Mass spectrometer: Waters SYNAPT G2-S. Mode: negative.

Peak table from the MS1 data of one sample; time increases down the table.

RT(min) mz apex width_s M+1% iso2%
13.12 351.219 5.7e2 36 - -
13.12 696.771 5.4e2 37 - -
13.12 401.921 3.8e2 28 - -
13.12 187.097 3.6e2 101 - -
13.12 333.937 3.4e2 25 - -
13.12 277.067 1.8e2 32 - -
13.20 516.814 8.7e2 65 - -
13.20 313.165 7.9e2 56 - -
13.20 848.719 7.6e2 20 - -
13.20 364.867 6.6e2 35 - -
13.20 338.865 5.4e2 20 - -
13.20 135.895 5.1e2 73 - -
13.20 600.775 4.4e2 65 - -
13.20 586.802 4.1e2 104 - -
13.20 349.909 3.7e2 48 - -
13.20 764.751 3.7e2 23 - -
13.20 820.696 3.2e2 32 - -
13.20 125.928 3.2e2 23 - -
13.20 492.813 2.4e2 32 - -
13.20 792.756 2.0e2 25 - -
13.26 778.733 8.4e2 20 - -
13.26 626.787 8.0e2 81 - -
13.26 668.762 7.5e2 20 - -
13.26 390.879 7.5e2 37 - -
13.26 621.844 7.4e2 17 - -
13.26 807.782 6.6e2 20 - -
13.26 832.783 6.4e2 20 - -
13.26 654.787 6.4e2 28 - -
13.26 780.733 5.8e2 81 - -
13.26 822.756 5.6e2 45 80 -
13.26 794.708 5.3e2 28 - -
13.26 822.711 5.1e2 33 - -
13.26 237.944 4.7e2 15 - -
13.26 324.889 4.0e2 61 - -
13.26 183.012 3.1e2 68 - -
13.26 197.963 2.8e2 60 - -
13.26 281.924 2.5e2 40 - -
13.32 469.900 9.3e2 17 - -
13.32 694.774 9.3e2 37 - -
13.32 526.851 9.3e2 17 - -
13.32 832.791 9.2e2 25 - -
13.32 474.838 9.1e2 24 - -
13.32 846.718 8.8e2 25 - -
13.32 820.712 8.3e2 56 - -
13.32 322.892 8.0e2 208 - -
13.32 832.746 7.9e2 12 - -
13.32 752.723 7.9e2 17 - -
13.32 730.812 7.9e2 12 - -
13.32 266.932 7.2e2 17 - -
13.32 748.782 6.0e2 12 - -
13.32 308.915 5.8e2 28 - -
13.32 502.839 5.6e2 17 - -
13.32 835.765 5.6e2 20 - -
13.32 799.793 5.3e2 12 - -
13.32 712.749 4.7e2 53 - -
13.32 780.775 4.3e2 25 - -
13.32 726.720 3.9e2 96 - -
13.32 544.824 3.8e2 136 - -
13.32 644.756 3.8e2 20 - -
13.32 797.751 2.6e2 28 - -
13.40 104.953 6.4e2 45 - -
13.40 114.989 4.9e2 24 - -
13.46 316.869 7.4e2 20 - -
13.46 136.862 5.8e2 17 - -
13.46 129.936 5.3e2 23 - -
13.46 203.935 4.8e2 12 - -
13.54 149.994 8.1e2 43 - -
13.54 135.971 6.5e2 20 - -
13.54 235.909 4.0e2 20 - -
13.54 219.846 3.4e2 16 - -
13.54 238.076 3.3e2 20 - -
13.54 274.885 3.1e2 89 - -
13.54 159.947 1.9e2 16 - -
13.59 173.871 9.5e2 12 - -
13.59 265.827 6.3e2 36 - -
13.59 125.873 5.1e2 15 - -
13.59 215.867 4.5e2 15 - -
13.59 329.836 4.3e2 23 - -
13.59 186.873 3.8e2 25 - -
13.67 294.829 7.2e2 33 - -
13.67 166.910 6.6e2 48 - -
13.67 217.861 6.3e2 25 - -
13.67 224.062 5.6e2 28 - -
13.67 191.936 3.8e2 33 - -
13.67 311.831 3.4e2 28 - -
13.67 342.824 3.4e2 28 - -
13.67 330.845 2.8e2 48 - -
13.67 437.813 2.6e2 25 - -
13.67 274.856 2.2e2 28 - -
13.67 460.832 2.0e2 44 - -
13.73 323.854 9.4e2 31 - -
13.73 237.908 8.4e2 36 - -
13.73 135.902 6.9e2 31 - -
13.73 482.809 6.7e2 28 - -
13.73 427.858 6.4e2 25 - -
13.73 605.753 6.2e2 36 46 -
13.73 117.936 6.1e2 48 - -
13.73 618.785 5.5e2 23 - -
13.73 339.827 5.3e2 31 - -
13.73 225.897 5.3e2 23 - -
13.73 359.869 5.1e2 33 - -
13.73 134.866 5.1e2 16 - -
13.73 443.828 5.0e2 33 - -
13.73 418.844 5.0e2 25 - -
13.73 422.822 4.8e2 35 - -
13.73 407.814 4.8e2 28 - -
13.73 369.860 3.5e2 20 - -
13.73 260.863 3.5e2 28 - -
13.73 244.880 3.4e2 43 - -
13.73 437.847 3.1e2 23 - -
13.73 205.934 2.5e2 67 - -
13.73 410.812 2.4e2 25 - -
13.73 660.718 2.3e2 33 - -
13.73 162.982 2.1e2 33 - -
13.73 250.840 2.0e2 43 - -
13.73 543.790 1.9e2 36 - -
13.73 346.800 1.8e2 28 - -
13.73 446.901 1.7e2 25 - -
13.79 143.935 9.6e2 40 - -
13.79 350.857 8.4e2 23 - -
13.79 161.925 8.0e2 40 - -
13.79 206.972 7.1e2 33 - -
13.79 278.853 6.7e2 28 - -
13.79 146.931 6.2e2 25 - -
13.79 233.930 6.1e2 36 - -
13.79 428.794 5.2e2 40 - -
13.79 550.799 5.0e2 12 - -
13.79 395.781 5.0e2 16 - -
13.79 391.842 4.9e2 59 - -
13.79 354.834 4.1e2 28 - -
13.79 279.855 4.0e2 56 - -
13.79 193.917 3.9e2 43 - -
13.79 199.941 3.4e2 23 - -
13.79 247.893 3.3e2 43 - -
13.79 309.855 3.3e2 28 - -
13.79 375.842 3.2e2 20 - -
13.79 162.933 3.1e2 44 - -
13.79 285.906 3.1e2 25 - -
13.79 498.782 3.1e2 28 - -
13.79 149.928 2.8e2 52 - -
13.79 478.772 2.6e2 28 - -
13.79 401.831 2.3e2 44 - -
13.79 591.720 1.9e2 20 - -
13.79 389.807 1.5e2 24 - -
13.87 218.868 6.9e2 28 - -
13.87 556.813 6.1e2 23 - -
13.87 425.814 5.5e2 28 27 -
13.87 227.885 5.4e2 35 - -
13.87 463.767 4.0e2 23 - -
13.87 346.840 4.0e2 31 - -
13.87 152.922 3.3e2 48 - -
13.87 659.708 3.1e2 24 - -
13.87 191.932 2.6e2 56 - -
13.87 663.684 2.4e2 16 - -
13.87 309.869 2.3e2 49 - -
13.87 686.769 2.0e2 40 - -
13.87 556.748 1.9e2 44 - -
13.87 501.860 1.8e2 23 - -
13.87 473.755 1.2e2 20 - -
13.92 492.803 9.6e2 35 - -
13.92 211.908 8.7e2 52 - -
13.92 241.898 7.2e2 35 - -
13.92 459.828 6.8e2 48 - -
13.92 574.758 3.9e2 40 - -
13.92 495.736 3.8e2 28 - -
13.92 582.775 3.5e2 33 - -
13.92 595.694 3.3e2 24 - -
13.92 433.874 3.2e2 64 - -
13.92 197.902 3.0e2 52 - -
13.92 321.858 2.9e2 28 - -
13.92 153.920 2.8e2 35 - -
13.92 576.756 2.5e2 35 - -
13.92 272.881 2.3e2 48 - -
13.92 190.873 2.1e2 35 - -
13.92 492.769 2.0e2 23 - -
13.92 564.767 2.0e2 41 - -
13.92 261.887 1.7e2 24 - -
14.00 297.899 9.5e2 44 - -
14.00 465.845 5.7e2 80 - -
14.00 427.854 3.5e2 28 - -
14.00 267.898 2.1e2 24 - -
14.00 330.872 1.5e2 36 - -
14.00 363.891 1.4e2 31 - -
14.00 331.842 1.3e2 41 - -
14.06 241.883 4.9e2 63 - -
14.06 465.848 4.8e2 28 - -
14.06 240.912 4.2e2 31 - -
14.06 303.913 2.8e2 52 - -
14.06 388.802 2.8e2 28 - -
14.14 245.858 3.9e2 51 - -
14.14 309.865 3.2e2 28 - -
14.14 418.844 2.7e2 31 - -
14.14 421.807 1.5e2 20 - -
14.14 375.844 1.3e2 47 - -
14.14 384.821 1.3e2 28 - -
14.19 533.833 4.9e2 36 - -
14.19 237.928 2.1e2 33 - -
14.19 650.758 1.7e2 44 - -
14.25 287.886 2.5e2 28 - -
14.25 413.831 1.7e2 28 - -
14.25 429.795 1.1e2 28 - -
14.33 507.806 2.3e2 59 - -
14.47 357.829 1.7e2 28 - -
14.47 367.863 1.4e2 59 - -
14.47 134.987 1.3e2 23 - -
14.52 322.904 3.4e2 39 - -
14.52 377.856 1.9e2 39 - -
14.60 191.020 1.8e2 20 - -
14.60 357.868 1.1e2 15 - -
14.60 490.811 1.1e2 28 - -
14.66 408.850 1.5e2 44 - -
